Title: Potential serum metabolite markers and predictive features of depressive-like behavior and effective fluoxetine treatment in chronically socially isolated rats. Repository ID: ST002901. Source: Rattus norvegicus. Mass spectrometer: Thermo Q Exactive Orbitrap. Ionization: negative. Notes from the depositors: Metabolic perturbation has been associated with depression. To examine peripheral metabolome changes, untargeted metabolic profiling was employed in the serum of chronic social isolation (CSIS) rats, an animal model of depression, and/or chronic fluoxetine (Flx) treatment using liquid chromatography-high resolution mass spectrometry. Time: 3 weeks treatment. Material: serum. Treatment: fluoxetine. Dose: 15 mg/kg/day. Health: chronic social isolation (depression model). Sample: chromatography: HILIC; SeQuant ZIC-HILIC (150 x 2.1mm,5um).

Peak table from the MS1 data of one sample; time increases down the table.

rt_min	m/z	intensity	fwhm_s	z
18.79	177.013	1.1e4	182	-
18.79	300.963	1.0e4	96	-
18.79	132.076	8.8e3	265	-
18.79	176.926	8.0e3	159	-
18.85	78.919	9.2e3	410	-
18.91	89.003	5.8e4	30	-
18.91	77.016	1.4e4	53	-
18.91	122.896	7.5e3	43	-
18.96	112.990	3.2e4	30	-
18.96	127.053	7.9e3	40	-
19.13	86.000	1.2e5	13	-
19.13	129.021	2.9e4	53	-
19.18	118.905	2.4e5	33	-
19.18	238.950	1.4e4	159	-
19.24	89.048	5.9e4	20	-
19.24	89.016	4.1e4	26	-
19.24	89.002	3.9e4	13	-
19.29	68.996	2.3e4	285	-
19.40	75.009	4.0e5	90	-
19.40	120.903	8.6e4	136	-
19.40	73.030	1.5e4	322	-
19.40	324.924	1.5e4	113	-
19.40	122.900	1.3e4	156	-
19.46	89.016	4.8e4	23	-
19.46	112.983	1.9e4	166	-
19.46	118.017	8.4e3	20	-
19.46	240.947	8.3e3	93	-
19.46	118.031	7.9e3	103	-
19.57	89.047	5.9e4	30	-
19.57	302.942	1.4e4	36	-
19.57	631.305	1.4e4	20	-
19.57	282.958	7.5e3	80	-
19.57	103.921	7.5e3	49	-
19.62	132.869	4.8e5	49	-
19.62	103.953	1.1e4	252	-
19.68	162.840	3.3e5	23	-
19.68	89.002	6.2e4	30	-
19.73	89.014	3.0e4	56	-
19.79	61.988	4.5e5	53	-
19.79	89.022	3.0e5	43	-
19.79	130.931	6.9e4	672	-
19.79	89.034	4.2e4	56	-
19.79	232.976	1.6e4	110	-
19.79	122.034	1.1e4	156	-
19.79	127.005	7.4e3	50	-
19.84	75.009	4.0e5	60	-
19.84	160.843	3.8e5	66	-
19.84	118.905	2.5e5	43	-
19.84	117.057	1.1e5	199	-
19.84	84.991	4.3e4	282	-
19.84	162.895	4.0e4	515	-
19.84	129.021	2.4e4	73	-
19.84	77.016	1.4e4	33	-
19.84	241.916	1.2e4	112	-
19.84	144.993	7.7e3	122	-
19.90	88.989	9.0e3	159	-
19.95	89.048	6.2e4	26	-
19.95	422.944	9.3e3	20	-
19.95	100.955	8.3e3	50	-
19.95	75.008	8.1e3	23	-
19.95	247.872	7.8e3	265	-
20.01	129.057	3.2e5	60	-
20.01	286.970	4.6e4	70	-
20.01	263.008	3.2e4	56	-
20.01	208.954	2.1e4	76	-
20.01	174.948	1.9e4	23	-
20.06	86.000	1.4e5	83	-
20.06	89.016	5.5e4	36	-
20.06	89.035	5.1e4	17	-
20.06	89.005	2.5e4	13	-
20.06	219.986	1.3e4	46	-
20.06	478.897	7.9e3	20	-
20.06	174.866	7.4e3	90	-
20.12	170.872	7.4e4	89	-
20.12	174.951	2.6e4	37	-
20.12	166.925	1.2e4	50	-
20.12	460.954	1.2e4	30	-
20.12	130.876	1.2e4	43	-
20.12	124.887	7.9e3	56	-
20.12	136.933	7.7e3	43	-
20.17	61.988	4.1e5	17	-
20.17	304.914	1.0e5	30	-
20.17	178.950	8.3e4	40	-
20.17	188.973	7.9e4	40	-
20.17	128.879	5.7e4	89	-
20.17	164.928	4.4e4	46	-
20.17	130.967	1.6e4	40	-
20.17	157.088	1.2e4	229	-
20.17	125.874	1.1e4	106	-
20.17	94.005	1.0e4	126	-
20.17	318.930	9.9e3	20	-
20.17	164.073	9.1e3	119	-
20.17	221.993	8.0e3	66	-
20.17	232.998	7.9e3	46	-
20.17	168.876	7.4e3	46	-
20.23	146.962	3.8e5	43	-
20.23	218.983	2.1e5	46	-
20.23	126.882	1.0e5	53	-
20.23	118.968	8.7e4	40	-
20.23	320.886	5.2e4	40	-
20.23	89.015	3.8e4	40	-
20.23	348.940	3.5e4	33	-
20.23	180.918	3.4e4	355	-
20.23	174.965	3.1e4	37	-
20.23	372.901	2.0e4	30	-
20.23	174.963	1.9e4	37	-
20.23	392.967	1.5e4	37	-
20.23	318.907	1.4e4	76	-
20.23	174.967	1.1e4	37	-
20.23	388.874	1.1e4	40	-
20.23	197.023	1.0e4	182	-
20.23	440.889	9.9e3	23	-
20.23	92.038	9.3e3	30	-
20.23	484.914	9.0e3	30	-
20.23	222.976	8.7e3	33	-
20.23	386.894	8.1e3	53	-
20.23	182.947	7.9e3	43	-
20.28	242.944	7.3e4	43	-
20.28	172.869	4.9e4	83	-
20.28	191.947	2.3e4	50	-
20.28	310.931	2.0e4	46	-
20.28	354.957	2.0e4	63	-
20.28	330.996	1.9e4	86	-
20.28	416.928	1.8e4	37	-
20.28	112.991	1.6e4	139	-
20.28	193.878	9.2e3	53	-
20.28	141.914	8.3e3	89	-
20.28	100.935	8.0e3	23	-
20.34	235.973	1.6e4	43	-
20.34	233.155	1.2e4	60	-
20.34	150.955	7.7e3	37	-
20.34	191.109	7.6e3	50	-
20.34	196.922	7.6e3	50	-
20.39	89.035	3.1e4	17	-
20.39	171.067	9.6e3	185	-
20.45	160.843	4.6e5	37	-
20.45	145.063	7.9e3	96	-
20.50	118.905	2.3e5	40	-
20.50	164.837	1.2e5	86	-
20.50	105.021	9.5e4	825	-
20.50	214.898	5.4e4	122	-
20.50	128.046	3.3e4	364	-
20.50	112.983	1.4e4	13	-
20.50	398.983	1.3e4	50	-
20.50	121.072	1.1e4	30	-
20.50	221.031	8.6e3	73	-
20.50	118.017	7.6e3	146	-
20.50	108.047	7.5e3	109	-
20.56	77.016	1.4e4	33	-
20.56	173.119	9.8e3	93	-
20.56	162.021	9.7e3	262	-
20.61	89.004	2.4e4	17	-
20.67	171.987	9.0e3	109	-
20.67	245.875	8.8e3	202	-
20.72	127.005	7.4e3	89	-
20.78	89.048	4.3e4	13	-
20.83	75.009	3.8e5	33	-
20.83	116.037	2.5e4	309	-
20.83	77.016	1.4e4	23	-
20.83	144.041	7.9e3	315	-
20.89	89.023	2.6e5	53	1
20.89	86.000	1.2e5	23	-
20.89	135.031	3.3e4	219	-
20.89	148.971	7.4e3	30	-
20.94	128.934	3.9e5	512	-
20.94	129.057	3.6e5	63	-
20.94	146.940	3.3e5	326	-
20.94	116.908	2.6e5	182	-
20.94	118.905	2.6e5	17	-
20.94	101.025	1.7e5	33	-
20.94	145.052	4.5e4	132	-
20.94	216.894	2.4e4	342	-
20.94	102.021	1.5e4	533	-
20.94	87.021	9.4e3	242	-
20.94	580.279	8.5e3	80	-
21.00	160.843	4.4e5	33	-
21.00	122.026	1.2e5	159	-
21.00	168.837	3.7e4	33	-
21.00	172.831	3.4e4	30	-
21.00	206.973	1.8e4	159	-
21.05	162.840	4.3e5	96	-
21.05	86.000	1.2e5	13	-
21.05	178.921	1.0e5	512	-
21.05	170.834	7.1e4	33	-
21.05	174.830	1.5e4	30	-
21.05	182.897	8.9e3	126	-
21.17	160.843	4.5e5	70	-
21.17	118.905	2.3e5	33	-
21.17	82.946	2.5e4	485	-
21.17	77.016	1.4e4	27	-
21.17	215.010	7.4e3	83	-
21.22	121.031	1.3e5	126	-
21.28	238.932	9.2e3	73	-
21.33	61.988	4.7e5	63	-
21.33	89.023	2.7e5	37	-
21.33	86.000	1.2e5	30	-
21.33	89.048	5.2e4	23	-
21.33	113.001	3.3e4	179	-
21.33	112.983	1.5e4	46	-
21.39	75.009	3.5e5	13	-
21.39	334.880	1.3e4	103	-
21.39	94.982	9.6e3	119	-
21.44	159.871	2.2e4	219	-
21.44	240.947	8.1e3	196	-
21.44	155.072	7.9e3	106	-
21.44	100.955	7.8e3	33	-
21.44	186.024	7.4e3	50	-
21.50	89.003	5.6e4	33	-
21.50	292.987	1.5e4	116	-
21.50	169.088	1.0e4	305	-
21.55	225.000	3.4e4	376	-
21.55	89.043	1.6e4	46	-
21.55	326.903	1.5e4	53	-
21.55	386.841	1.1e4	23	-
21.61	89.003	4.8e4	33	-
21.61	88.989	9.0e3	70	-
21.66	154.949	7.4e3	93	-
21.72	89.028	2.0e5	36	-
21.72	394.891	1.1e4	43	-
21.72	405.000	7.5e3	50	-
21.77	61.988	5.1e5	27	-
21.77	75.009	3.8e5	27	-
21.77	92.976	1.3e5	325	-
21.77	115.041	1.0e5	441	-
21.77	71.014	5.3e4	30	-
21.77	98.026	3.5e4	876	-
21.77	77.016	1.5e4	26	-
21.77	95.026	1.4e4	66	-
21.77	163.041	7.9e3	46	-
21.83	197.964	4.8e4	508	-
21.83	89.016	3.7e4	40	-
21.83	171.104	1.5e4	163	-
21.83	118.031	8.4e3	90	-
21.88	141.057	8.6e3	568	-
21.94	162.840	3.6e5	46	-
21.94	118.905	2.2e5	53	-
21.94	136.042	1.5e4	382	-
22.05	129.057	3.1e5	30	-
22.10	116.909	1.9e5	17	-
22.22	72.993	2.9e4	23	-
22.27	89.002	3.9e4	23	-
22.27	129.021	1.9e4	63	-
22.27	159.104	1.1e4	40	-
22.27	178.816	9.7e3	246	-
22.33	129.057	2.8e5	30	-
22.33	92.976	1.1e5	27	-
22.33	77.016	1.4e4	50	-
22.38	118.905	2.3e5	23	-
22.38	166.834	1.7e4	153	-
22.38	94.005	9.6e3	47	-
22.38	176.818	7.5e3	40	-
22.49	89.048	4.3e4	30	-
22.49	100.935	1.1e4	150	-
22.60	89.047	5.1e4	23	-
22.60	143.072	2.3e4	646	-
22.66	160.843	4.6e5	37	1
22.66	91.029	1.8e5	27	-
22.71	75.009	3.7e5	33	-
22.71	116.908	2.6e5	33	-
22.71	118.905	2.5e5	20	-
22.71	112.989	4.2e4	10	-
22.71	123.029	1.2e4	421	-
22.71	193.877	7.4e3	37	-
22.83	89.048	5.0e4	33	-
22.88	116.930	1.6e5	289	-
22.88	77.016	1.3e4	17	-
22.88	88.989	9.8e3	93	-
22.88	94.982	9.4e3	110	-
22.88	338.859	8.7e3	163	-
22.94	196.922	7.5e3	27	-
22.99	72.993	3.3e4	106	-
22.99	185.866	8.5e3	87	-
23.05	89.003	4.6e4	60	-
23.05	89.033	2.9e4	37	-
23.05	89.008	1.4e4	33	-
23.05	89.042	1.2e4	53	-
23.11	75.009	3.4e5	27	-
23.11	129.057	3.2e5	100	-
23.11	122.026	1.2e5	129	-
23.11	145.052	5.1e4	213	-
23.11	178.978	2.0e4	276	-
23.11	126.906	1.5e4	120	-
23.11	143.866	1.4e4	136	-
23.11	229.937	7.4e3	57	-
23.16	89.016	3.7e4	47	-
23.16	221.013	1.1e4	116	-
23.16	162.021	8.6e3	166	-
23.22	61.988	4.6e5	87	-
23.27	120.903	8.8e4	249	-
23.33	160.843	4.7e5	60	-
23.33	116.908	2.8e5	43	-
23.33	89.003	5.5e4	63	-
23.33	163.841	1.3e4	73	-
23.33	346.968	9.1e3	43	-
23.33	116.045	8.5e3	140	-
23.33	165.057	8.0e3	143	-
23.33	226.065	7.4e3	86	-
23.39	86.000	1.2e5	40	-
23.39	68.996	2.1e4	240	-
23.44	77.016	1.4e4	47	-
23.44	191.856	1.3e4	107	-
23.44	103.953	8.7e3	119	-
23.50	162.840	4.6e5	47	-
23.50	118.905	2.6e5	17	-
23.50	164.837	1.3e5	193	-
23.50	71.014	5.7e4	213	-
23.50	183.849	3.2e4	146	-
23.50	158.848	2.9e4	133	-
23.50	144.047	2.6e4	384	-
23.50	143.072	2.3e4	149	-
23.50	185.846	2.1e4	256	-
23.50	112.983	1.4e4	86	-
23.55	92.976	1.2e5	321	-
23.55	94.973	4.9e4	574	-
23.55	89.002	4.0e4	23	-
23.61	117.057	1.0e5	347	-
23.61	89.035	3.1e4	23	-
23.66	116.908	2.5e5	63	-
23.66	84.991	4.4e4	143	-
23.66	160.023	1.1e4	100	-
23.72	118.905	2.4e5	66	-
23.72	121.031	1.2e5	170	-
23.72	128.046	3.1e4	206	-
23.72	187.043	2.3e4	160	-
23.72	337.013	9.6e3	110	-
23.77	258.916	2.5e4	336	-
23.77	89.005	1.9e4	20	-
23.83	75.009	3.4e5	17	-
23.83	126.021	2.7e4	30	-
23.88	61.988	4.4e5	40	-
23.88	158.016	1.0e4	130	-
23.94	89.021	8.3e4	23	-
23.94	89.047	5.6e4	46	-
23.94	89.002	4.6e4	17	-
23.94	77.016	1.7e4	23	-
23.99	89.022	2.3e5	93	1
24.05	75.009	3.5e5	70	-
24.10	91.029	1.8e5	40	-
24.10	89.016	4.2e4	46	-
24.10	129.021	2.1e4	70	-
24.16	154.934	4.7e4	36	-
24.16	134.876	4.3e4	33	-
24.16	182.861	1.6e4	36	-
24.16	114.940	8.8e3	23	-
24.16	190.892	7.4e3	20	-
24.21	198.923	6.9e4	36	-
24.21	136.873	5.5e4	33	-
24.21	180.863	5.1e4	33	-
24.21	193.840	3.7e4	40	-
24.21	89.017	3.5e4	56	-
24.21	200.920	3.4e4	40	1
24.21	158.930	2.2e4	33	-
24.21	110.944	1.9e4	33	-
24.21	195.838	1.5e4	40	-
24.21	140.869	1.4e4	40	-
24.21	89.007	1.3e4	53	-
24.21	112.941	1.2e4	43	-
24.21	184.859	1.2e4	36	-
24.21	201.849	1.2e4	40	-
24.21	152.955	9.4e3	33	-
24.21	222.873	8.8e3	27	-
24.27	91.029	1.7e5	76	-
24.27	188.912	5.9e4	33	1
24.27	186.915	5.8e4	36	-
24.27	222.892	5.5e4	36	-
24.27	178.866	3.7e4	36	-
24.27	228.884	1.4e4	40	-
24.27	192.908	9.4e3	30	-
24.27	196.944	7.9e3	30	-
24.32	61.988	4.4e5	10	-
24.32	168.837	3.7e5	53	-
24.32	129.057	2.7e5	43	-
24.32	224.889	7.2e4	36	1
24.32	197.853	6.0e4	40	1
24.32	195.856	5.0e4	36	-
24.32	176.827	4.4e4	53	-
24.32	89.002	4.2e4	40	-
24.32	191.843	3.3e4	40	-
24.32	156.931	2.7e4	33	-
24.32	138.870	1.9e4	36	-
24.32	154.063	7.5e3	103	-
24.38	174.830	1.1e5	56	-
24.38	90.020	6.2e4	992	-
24.43	91.032	4.3e4	33	-
24.43	77.016	1.3e4	26	-
24.43	175.829	8.5e3	60	-
24.43	386.841	8.1e3	196	-
24.49	86.000	1.5e5	36	-
24.49	115.041	8.9e4	244	-
24.49	164.048	8.3e3	119	-
24.49	169.088	7.7e3	100	-
24.54	256.937	1.5e4	230	-
24.60	207.919	1.4e4	140	-
24.60	302.942	1.1e4	233	-
24.60	204.049	9.3e3	319	-
24.71	188.950	7.8e4	528	-
24.71	77.016	1.5e4	33	-
24.71	103.921	7.7e3	187	-
24.76	116.909	2.4e5	60	-
24.76	118.905	2.3e5	53	-
